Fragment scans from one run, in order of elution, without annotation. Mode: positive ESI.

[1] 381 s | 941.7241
m/z;RelativeIntensity
645.5005;39
644.4713;44
643.4777;75
642.4734;146
641.4738;316
640.4953;521
639.4890;999
639.4148;75
639.3730;38
638.5051;23
518.3102;23
377.2481;45
376.2474;67
375.2407;265
375.2052;28
358.2358;75
357.2318;810
357.1955;44
346.2424;41
345.2369;208
343.2185;29
341.2294;30
340.2266;149
339.2203;733
323.2622;45
322.2210;43
321.2112;154
244.1160;24

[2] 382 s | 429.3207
m/z;RelativeIntensity
429.3221;999
427.3698;272
427.2430;87
426.3523;125
420.2557;76
412.3671;76
405.2202;65
399.2026;60
396.2513;60
392.2145;71
387.2014;210
385.2639;65
373.2093;60
373.1534;71
368.2957;60
355.2120;82
347.2277;65
340.2140;161
339.2214;57
303.1900;90
281.1639;68
276.1181;82
211.1520;63
162.0173;65
138.0648;65
108.0871;71
85.0285;122
82.9484;63

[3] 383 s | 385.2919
m/z;RelativeIntensity
385.2953;999
383.3422;62
383.1963;62
379.9790;62
360.8922;70
360.2388;95
357.2412;76
350.9702;81
349.3131;59
340.2346;65
339.2184;81
338.1165;84
325.2349;107
324.2049;62
323.2520;79
303.1800;146
298.1051;65
288.0123;59
267.1763;107
236.1596;90
216.1223;76
211.0615;76
201.0442;59
141.9541;62
130.0521;73
88.0401;79
83.0872;59
82.9439;118

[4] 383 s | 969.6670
m/z;RelativeIntensity
969.6690;999
965.7164;68
965.3359;49
959.7081;45
895.5461;68
893.4094;49
821.7835;55
771.0552;42
759.0496;53
689.0878;42
665.4958;42
659.0462;51
626.3107;57
619.2790;45
601.3080;42
521.8523;44
501.1624;53
477.9827;57
469.2708;44
437.3321;45
423.1744;64
381.2557;45
350.9274;45
302.1541;42
204.0698;44
135.0876;42
126.0254;51
118.0919;40

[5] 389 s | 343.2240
m/z;RelativeIntensity
343.2209;999
341.7159;58
341.2690;931
341.1886;55
329.2650;51
329.1992;51
318.1684;53
306.8836;82
299.2522;80
285.1994;51
284.2643;39
283.2648;41
277.0126;53
274.1288;53
226.2526;55
202.9647;53
179.1447;63
169.0851;63
161.0648;53
160.0339;43
150.1354;77
149.1320;51
149.0134;65
130.9993;87
126.0611;58
111.1172;53
85.0311;55

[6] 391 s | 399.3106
m/z;RelativeIntensity
399.3146;999
397.2136;94
393.2377;62
380.3471;82
379.2441;62
373.2010;80
355.2204;77
353.1484;106
349.2655;62
348.2026;85
341.2641;162
340.2603;94
331.2137;62
318.0938;74
311.3077;68
310.3143;136
294.0862;62
257.1226;80
235.1327;68
205.0422;68
158.1539;77
155.0449;62
151.1411;62
144.0880;68
126.0282;100
112.9896;85
85.0279;360
81.0738;82

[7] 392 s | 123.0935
m/z;RelativeIntensity
123.0936;999
79.0544;270

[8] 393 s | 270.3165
m/z;RelativeIntensity
270.3136;999
251.1089;59
222.2058;54
221.1231;101
219.2097;49
210.8327;44
190.9693;71
180.8831;71
150.0198;83
126.0274;71
95.0843;76
86.0993;64
85.1049;91

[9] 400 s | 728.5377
m/z;RelativeIntensity
552.9025;20
552.4149;29
551.9031;56
551.4034;98
378.2723;148
377.2672;999
377.2041;32
377.1566;21
375.7689;22
375.2565;51
374.7597;178
374.2609;343
338.2113;21
337.2005;38
319.1950;22
243.1456;33
112.0282;21

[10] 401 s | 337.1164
m/z;RelativeIntensity
310.8997;577
300.2571;466
291.1220;422
249.1099;644
228.9822;621
209.1154;621
147.1188;999
107.0846;355
98.9754;511
95.0813;488

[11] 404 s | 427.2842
m/z;RelativeIntensity
427.2801;999
425.3388;35
425.3000;40
425.2642;26
422.8464;18
412.2632;18
410.3462;17
409.3788;17
403.1964;19
393.2439;25
382.3098;19
374.2603;102
367.2802;64
348.7369;19
341.1777;20
337.2086;33
311.2875;24
263.2407;17
249.1463;29
248.1443;18
223.2058;17
138.1298;20
130.9987;18
109.1006;22
104.0004;28
86.0296;21
85.0292;112
85.0059;17

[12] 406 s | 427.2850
m/z;RelativeIntensity
427.2835;999
425.3528;80
424.7509;36
408.3123;36
397.3658;38
385.1600;44
363.8197;41
354.0208;38
343.2151;41
339.1202;39
312.2974;36
311.3078;89
294.0385;42
275.2031;36
269.1095;36
267.1188;45
266.2574;35
252.2686;36
241.1765;35
223.1042;57
157.0511;41
121.0991;36
116.0445;48
111.1149;51
87.0317;38
85.0479;50
85.0313;130
80.9500;38

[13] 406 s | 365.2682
m/z;RelativeIntensity
363.3052;100
347.1669;112
345.0920;136
336.1988;449
336.1537;130
335.1953;999
333.1900;112
328.2178;118
323.1975;124
322.2672;100
318.1847;278
318.1148;112
317.1764;485
310.1478;177
306.1696;100
261.0120;130
251.2473;171
222.1262;165
212.8617;189
184.0434;160
153.0520;248

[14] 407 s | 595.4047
m/z;RelativeIntensity
593.4651;34
574.5135;43
537.3506;40
472.2605;30
455.7247;52
373.1965;35
363.2609;38
344.2205;27
339.1649;47
337.2061;42
336.1980;65
336.1696;30
335.1902;999
333.1178;32
323.1952;67
319.8733;32
319.1634;35
318.1821;136
317.1796;669
314.1486;29
301.1371;43
298.1420;31
265.9852;38
246.1264;34
199.1265;38
168.1046;44
136.0794;39
133.9771;26

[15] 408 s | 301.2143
m/z;RelativeIntensity
301.2120;999
299.2574;68
299.1378;68
285.1533;55
283.1375;57
253.2514;75
242.2553;104
233.0662;52
218.1081;70
210.9731;49
199.1108;60
193.1001;60
174.1056;62
171.1161;55
164.0471;68
154.9492;52
147.1161;73
141.0044;60
128.9667;65
127.1035;52
123.1180;70
109.0937;55
81.0695;70
80.9482;96
76.0416;68

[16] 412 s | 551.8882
m/z;RelativeIntensity
543.3708;500
532.8842;856
491.2155;476
487.3238;523
470.0116;547
453.8410;595
395.2858;476
389.2401;500
382.1064;999
325.2029;690
302.2078;738
299.3512;619
275.1779;523
269.1088;714
268.1284;666
227.1552;523
224.1108;595
175.0969;690
174.0286;452
156.9237;571
137.0625;452
133.0896;690
117.0920;619
117.0281;595
106.8714;452
101.0957;880
99.0429;619
80.9499;571

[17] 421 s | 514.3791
m/z;RelativeIntensity
420.7429;21
406.2660;43
405.2562;42
387.2442;71
371.7768;27
371.3605;34
371.2686;27
370.7687;61
359.2642;38
352.2616;22
351.2661;123
350.7631;400
350.2588;999
349.7437;31
349.2334;26
340.2975;20
332.2196;53
331.2168;178
331.1821;62
313.2005;66
240.1462;78
236.1185;21
231.1413;130
231.1047;21
223.0486;23
149.0158;47
142.0267;21
112.0270;34

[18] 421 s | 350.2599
m/z;RelativeIntensity
350.2600;999
332.2173;32
331.2859;84
331.2155;290
330.1977;32
314.2746;172
314.2137;62
313.2742;232
313.2045;137
295.1922;79
258.2479;35
244.2031;28
240.2428;71
240.1443;27
239.2373;229
239.2069;41
231.1477;122
223.0503;65
191.0227;41
167.0252;69
149.0145;112
138.0735;28
131.0049;45
112.0250;52
109.0986;45
95.0846;75
82.9988;28
75.0490;26

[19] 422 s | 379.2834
m/z;RelativeIntensity
379.2796;999
377.2673;48
373.2208;44
361.3390;39
361.2031;48
360.2047;75
358.7526;56
358.2392;39
351.2715;58
350.7649;114
350.2548;116
334.0278;49
333.2850;44
332.2989;39
321.1266;48
318.1696;51
313.2671;44
313.2103;34
302.0426;49
239.2382;65
239.1272;56
239.0219;43
201.1940;49
184.0766;34
179.0872;36
148.8682;48
141.0816;58
137.1364;48

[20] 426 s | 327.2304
m/z;RelativeIntensity
327.2322;999
325.2700;123
325.2100;55
311.2827;55
310.3091;110
309.2772;58
308.2446;84
307.1858;55
285.3016;84
264.2386;52
239.2338;55
220.0331;68
184.0767;55
133.1052;94
115.0790;75
97.0606;91
95.0195;55

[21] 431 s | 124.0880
m/z;RelativeIntensity
124.0877;999
83.0547;29

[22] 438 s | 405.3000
m/z;RelativeIntensity
405.2948;999
403.1748;43
402.2050;46
395.7875;84
363.2147;54
355.2150;43
350.2184;43
346.2308;51
338.2213;74
337.2009;46
332.1552;56
301.9169;49
264.2692;59
213.9292;56
203.1061;43
184.0697;128
171.9502;59
155.0171;54

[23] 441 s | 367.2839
m/z;RelativeIntensity
367.2804;999
365.2324;59
365.1346;172
311.3099;82
305.1332;59
303.2670;45
299.0534;59
281.1484;48
277.0087;53
269.0712;65
265.0924;70
255.0699;73
242.0538;59
233.0275;70
207.2235;129
204.0546;76
201.0034;87
147.1203;59
138.0617;101
105.0701;84

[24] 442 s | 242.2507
m/z;RelativeIntensity
242.2515;999
225.1703;82
215.1350;82
206.9540;121
195.1021;82
191.8794;61
190.0005;93
181.1944;71
180.1453;61
177.0190;111
167.0738;100
118.9653;61
84.9600;89

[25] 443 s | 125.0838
m/z;RelativeIntensity
116.9713;999
84.0584;629

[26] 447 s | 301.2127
m/z;RelativeIntensity
301.2131;999
277.2685;17
276.2601;31
259.2571;9
258.2528;162
257.2501;17
242.1380;5
241.2415;5
241.1900;7
240.2391;29
239.2448;7
196.2404;5
184.1027;5
172.8477;6
154.1683;7
154.1249;6
126.1418;6
111.1224;6
102.0920;5
101.0610;6
99.1156;8
97.0945;5
95.0874;15
86.1026;6
85.1053;14

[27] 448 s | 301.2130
m/z;RelativeIntensity
301.2126;999
299.2851;15
276.2668;58
259.2588;34
258.2534;253
258.2067;10
257.2585;28
257.2220;13
246.0541;11
242.2521;12
240.2401;70
239.2374;14
220.2151;11
210.1923;11
202.1960;16
149.1387;16
131.1096;12
126.1392;10
123.1245;16
115.0042;11
111.1194;10
111.0799;38
110.0984;13
95.0846;22
89.0613;10
85.1029;54
84.0876;12
83.0872;18

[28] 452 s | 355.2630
m/z;RelativeIntensity
355.2607;999
353.2675;86
353.2084;68
353.1145;78
338.3382;43
337.0820;88
331.2998;141
321.1859;93
277.2186;58
276.2856;83
255.8343;65
249.2581;83
248.8788;48
228.2260;53
222.1090;45
220.9612;55
216.9196;58
185.0570;68
184.0735;48
163.1503;60
130.0899;70
117.0751;128
103.0659;73
99.0633;106
97.1002;60
75.0275;45

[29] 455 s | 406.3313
m/z;RelativeIntensity
406.3295;999
399.1669;36
392.2647;40
381.2506;28
367.0401;21
362.3217;25
361.3345;166
360.3243;170
358.2374;72
357.1631;23
351.1721;25
340.2206;47
339.2201;80
339.1927;31
335.1434;23
322.2175;33
267.0874;35
250.1848;32
237.1483;39
223.0486;25
219.0913;25
209.0421;37
198.0938;31
183.0143;40
164.9982;31
152.0834;39

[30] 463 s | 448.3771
m/z;RelativeIntensity
448.3759;999
446.4125;98
446.3845;84
446.2421;56
445.3823;59
445.3212;47
386.2463;52
384.3880;68
375.8260;73
367.1896;70
365.2328;56
336.9509;54
290.0904;45
259.2167;47
249.1163;52
243.1310;59
233.0453;47
226.9565;70
196.1069;66
187.0432;68
184.8943;68
177.0112;49
165.9270;54
157.9002;49
154.0924;45
128.9469;75
121.1031;61
117.0952;59

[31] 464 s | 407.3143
m/z;RelativeIntensity
407.3105;999
386.2178;133
381.2121;158
365.1918;78
363.2019;207
361.3342;68
360.3326;71
345.1932;81
321.2040;78
272.9726;68
246.0449;123
236.1343;87
228.0573;74
223.2075;68
221.1203;87
217.1659;74
200.0133;94
199.0260;107
199.0055;84
195.1092;68
184.8910;68
184.1322;74
171.0001;84
167.0357;71
160.9732;68
143.9965;71
140.9875;74
133.0860;58

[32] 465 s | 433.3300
m/z;RelativeIntensity
433.3309;999
431.3022;53
430.9026;36
429.4666;34
392.9727;43
375.2246;45
336.8998;53
275.2696;34
223.0769;41
221.0892;39
203.0403;47
191.0912;65
152.0684;32
149.1289;41
145.0469;37
127.1469;34
123.0450;47

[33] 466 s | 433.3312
m/z;RelativeIntensity
433.3274;999
431.3256;62
423.8363;99
413.3654;96
407.2964;86
406.2562;79
393.0201;72
390.7427;62
389.3050;92
376.0294;62
361.0703;68
311.2914;157
279.1206;99
267.1173;55
172.9968;89
166.0849;75
90.9775;72

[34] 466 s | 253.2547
m/z;RelativeIntensity
238.2572;810
238.2272;672
236.0323;586
213.0652;758
162.0989;448
147.1227;276
112.9284;551
97.0996;431
95.0858;758
85.0990;293
84.0816;706
83.0848;999
81.0743;344

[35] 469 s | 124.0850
m/z;RelativeIntensity
124.0873;999
109.0690;13
107.0641;18
83.0626;30
74.9390;13

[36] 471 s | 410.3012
m/z;RelativeIntensity
410.2971;145
393.2963;41
371.1644;47
367.3555;41
355.2138;35
349.7787;43
346.9973;37
341.2571;43
338.3231;37
326.3416;35
322.3140;35
320.3126;72
299.1740;33
284.2682;423
283.2639;999
283.2023;74
212.0410;80
189.1444;35
186.8947;35
184.8836;51
183.0345;37
179.1862;45
163.0733;53
159.1171;39
154.9331;63
153.0215;53
142.0905;61
139.0751;67

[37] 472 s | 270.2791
m/z;RelativeIntensity
270.2778;999
231.1256;47
231.0630;49
230.1393;107
197.0693;49
195.1365;63
148.0859;42
146.0744;51
131.1059;58
123.0812;89
113.0935;63
88.0768;51
85.1057;63

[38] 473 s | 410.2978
m/z;RelativeIntensity
410.3032;280
408.3627;67
408.3170;47
392.2524;73
372.3337;49
341.2450;44
326.2062;44
284.2704;120
283.9810;69
283.2652;999
281.9008;62
266.2699;44
265.2707;42
263.2263;62
249.9710;69
249.2214;58
239.1481;44
223.1338;44
213.0825;49
213.0356;44
203.0527;47
196.1194;71
184.8921;55
181.1550;62
156.1348;71
151.0753;69
97.0983;58
85.0649;40

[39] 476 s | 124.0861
m/z;RelativeIntensity
124.0872;999
116.9758;15
83.0626;25

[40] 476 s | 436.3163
m/z;RelativeIntensity
436.3176;230
434.0971;90
379.3613;39
379.1944;50
364.1623;48
330.9205;64
328.0907;66
310.2753;105
310.2458;96
309.2791;999
285.2539;64
270.8775;48
267.2693;68
261.8294;42
242.8465;39
237.1488;48
231.0511;50
208.0592;48
207.0680;50
205.1602;55
198.1279;53
193.0803;44
184.8880;210
183.1359;64
156.9996;39
139.1109;59
138.1272;48
80.9479;59

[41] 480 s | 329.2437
m/z;RelativeIntensity
329.2446;999
327.3557;23
327.1799;15
313.2696;19
310.3094;16
306.2973;16
304.2953;63
304.2206;29
301.3671;17
287.2781;14
286.2814;124
285.2811;38
268.2741;21
261.1110;15
247.7573;23
229.1072;17
174.9938;16
169.1000;21
149.0632;21
147.0754;15
146.1055;15
123.1203;17
117.0904;17
113.0549;16
97.0973;13
96.0900;30
83.0861;27
81.0692;18

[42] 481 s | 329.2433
m/z;RelativeIntensity
329.2442;999
327.3105;19
315.8943;11
308.9046;15
305.7415;25
305.2893;14
304.2948;22
294.2796;11
287.2780;15
286.2811;155
286.1245;12
285.2702;22
268.2711;11
229.2200;13
221.1494;16
208.9092;16
200.2146;16
190.1201;11
183.0635;15
173.0657;13
165.1159;11
149.0569;31
124.1200;15
110.1085;18
98.9855;13
97.0871;11
86.1079;11
85.0295;34

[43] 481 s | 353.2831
m/z;RelativeIntensity
353.2793;999
351.2867;113
351.2544;61
351.1457;87
343.1310;78
335.2303;68
332.3073;68
331.2870;68
312.1238;58
310.3104;71
308.2975;123
302.8253;136
294.3141;52
293.1350;58
291.1389;116
263.2262;71
221.1143;52
209.0802;65
154.0960;71
154.0407;91
117.0672;110
99.0819;74

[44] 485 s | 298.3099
m/z;RelativeIntensity
298.3129;999
296.2459;42
259.2715;47
256.9164;40
239.0441;51
238.9735;36
226.1131;49
211.1307;38
184.8896;85
184.0694;42
162.9091;40
151.1552;74
137.1283;83

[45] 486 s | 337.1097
m/z;RelativeIntensity
337.1072;999
335.2639;16
335.2102;40
332.9778;25
322.3276;15
316.3260;17
299.3048;19
298.3105;136
277.1454;28
277.0877;23
258.1925;15
215.8710;18
201.0823;28
197.1151;14
179.0303;23

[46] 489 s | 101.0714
m/z;RelativeIntensity
101.0709;999
95.0648;84

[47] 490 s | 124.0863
m/z;RelativeIntensity
124.0873;999
116.9727;7
115.9531;10
110.9585;9
107.0611;9
84.0446;7
83.0602;26

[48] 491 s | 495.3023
m/z;RelativeIntensity
495.2986;999
493.5412;48
493.3410;62
493.1883;43
454.1818;50
452.7578;62
438.2425;54
403.9271;43
393.0275;50
391.3116;46
341.3029;54
339.2914;54
304.0761;48
300.9721;46
217.0360;45
188.9968;46
184.0749;99
183.0427;54
168.1211;60
164.9142;43
140.0691;66
123.0409;41
98.9229;81
97.1037;52
93.9469;60
90.9765;45
87.9729;41
83.0863;46

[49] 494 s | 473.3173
m/z;RelativeIntensity
473.3123;999
471.3408;135
471.2661;84
455.3224;88
426.7328;76
419.2136;88
417.9200;143
417.2573;295
417.2198;100
385.1477;111
367.2564;103
362.2015;207
361.1964;939
361.1590;96
361.1371;103
355.2215;111
306.1307;295
305.1366;203
284.8195;92
269.0304;92
250.0783;88
249.0640;267
184.9780;92
174.0440;96
172.0166;72
162.9081;88
152.9760;127
127.0266;76

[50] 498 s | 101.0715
m/z;RelativeIntensity
101.0711;999
100.5047;88
100.1096;72
100.0769;99

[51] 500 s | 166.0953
m/z;RelativeIntensity
166.0974;999
144.9686;64
125.0787;187
124.0875;581
120.0798;88
115.9628;75
83.0614;59

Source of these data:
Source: Homo sapiens
Acquired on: impact
Time: day 0
Method: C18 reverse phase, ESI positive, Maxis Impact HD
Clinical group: healthy
Extract: ethanol-water (9:1)
Material: feces
Dataset: Malawi Legume Study
